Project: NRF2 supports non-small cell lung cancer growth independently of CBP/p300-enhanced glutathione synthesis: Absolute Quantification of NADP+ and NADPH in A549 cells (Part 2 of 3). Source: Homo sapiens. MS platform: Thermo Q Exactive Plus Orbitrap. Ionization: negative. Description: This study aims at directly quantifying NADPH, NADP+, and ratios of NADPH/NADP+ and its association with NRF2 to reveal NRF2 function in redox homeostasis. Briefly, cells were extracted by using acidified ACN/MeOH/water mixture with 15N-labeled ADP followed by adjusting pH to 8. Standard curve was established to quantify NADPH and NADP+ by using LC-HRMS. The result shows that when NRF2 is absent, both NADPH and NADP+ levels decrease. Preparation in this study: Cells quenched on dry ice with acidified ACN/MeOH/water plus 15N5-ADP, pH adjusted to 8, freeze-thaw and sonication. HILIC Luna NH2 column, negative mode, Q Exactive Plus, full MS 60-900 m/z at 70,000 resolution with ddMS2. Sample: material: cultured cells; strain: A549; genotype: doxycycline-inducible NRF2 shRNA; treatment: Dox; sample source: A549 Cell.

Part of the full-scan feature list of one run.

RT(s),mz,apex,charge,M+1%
40,426.962,6.2e5,-,-
40,719.084,6.2e5,-,-
40,495.057,5.1e5,-,-
40,446.064,3.8e5,-,-
40,174.108,3.7e5,-,-
40,524.939,3.5e5,-,-
40,735.059,3.3e5,-,-
40,688.945,3.3e5,-,-
40,770.948,3.0e5,-,-
40,577.060,3.0e5,-,-
40,661.042,2.6e5,-,-
40,576.953,2.4e5,-,-
40,559.123,2.3e5,-,-
40,420.973,2.3e5,-,-
40,348.066,2.2e5,-,-
41,360.990,1.8e6,-,-
41,470.988,1.8e6,1,16
41,500.978,1.5e6,1,13
41,336.972,1.4e6,-,-
41,489.049,1.4e6,1,20
41,407.046,1.4e6,1,15
41,418.975,1.3e6,-,-
41,129.056,1.3e6,-,-
41,325.042,1.2e6,-,-
41,320.034,1.2e6,-,-
41,413.054,1.2e6,-,-
41,331.050,1.2e6,-,-
41,478.988,1.1e6,-,-
41,571.052,9.6e5,-,-
41,211.059,9.1e5,-,-
41,560.991,8.0e5,-,-
41,377.056,7.5e5,-,-
41,219.007,5.0e5,-,-
41,653.055,5.0e5,-,-
41,429.027,4.6e5,-,-
41,541.062,4.5e5,-,-
41,642.994,4.3e5,-,-
41,467.058,4.3e5,-,-
41,606.943,4.3e5,-,-
41,477.120,4.1e5,-,-
41,293.063,3.7e5,-,-
41,458.967,3.7e5,-,-
41,549.061,3.6e5,-,-
41,283.029,3.5e5,-,-
41,511.030,3.4e5,-,-
41,158.995,3.0e5,-,-
41,475.033,2.9e5,-,-
41,432.027,2.8e5,-,-
41,344.073,2.8e5,-,-
41,232.014,2.7e5,-,-
41,623.067,2.6e5,-,-
41,246.030,2.6e5,-,-
41,341.155,2.5e5,-,-
41,418.012,2.5e5,-,-
41,301.011,2.5e5,-,-
41,336.008,2.5e5,-,-
41,540.971,2.3e5,-,-
41,399.038,2.2e5,-,-
41,500.016,1.4e5,-,-
41,579.038,1.4e5,-,-
41,243.039,1.7e6,-,-
41,131.083,9.8e5,-,-
41,396.983,9.1e5,-,-
41,102.056,8.1e5,-,-
41,224.979,5.7e5,-,-
41,202.049,5.3e5,-,-
41,272.019,5.1e5,-,-
41,385.055,5.0e5,-,-
41,254.968,4.8e5,-,-
41,395.116,4.2e5,-,-
41,364.061,4.0e5,-,-
41,148.008,3.9e5,-,-
41,354.023,3.7e5,-,-
41,346.974,3.1e5,-,-
41,146.059,2.9e5,-,-
41,60.018,2.9e5,-,-
41,428.977,2.8e5,-,-
41,126.997,2.7e5,-,-
41,101.072,2.3e5,-,-
41,229.044,2.1e5,-,-
41,658.956,1.5e5,-,-
41,383.015,1.4e5,-,-
41,184.059,6.8e5,-,-
41,303.052,6.0e5,-,-
41,243.030,3.5e5,-,-
41,549.997,3.4e5,-,-
41,265.021,2.4e5,-,-
41,366.055,2.0e5,-,-
41,650.982,2.0e5,-,-
41,404.959,2.0e5,-,-
41,175.996,1.6e5,-,-
42,452.020,1.3e6,-,-
42,300.010,8.1e5,-,-
42,128.036,7.1e5,-,-
42,282.057,6.0e5,-,-
42,467.994,5.9e5,-,-
42,281.997,3.1e5,-,-
42,438.005,2.7e5,-,-
42,208.096,2.6e5,-,-
42,284.052,2.4e5,-,-
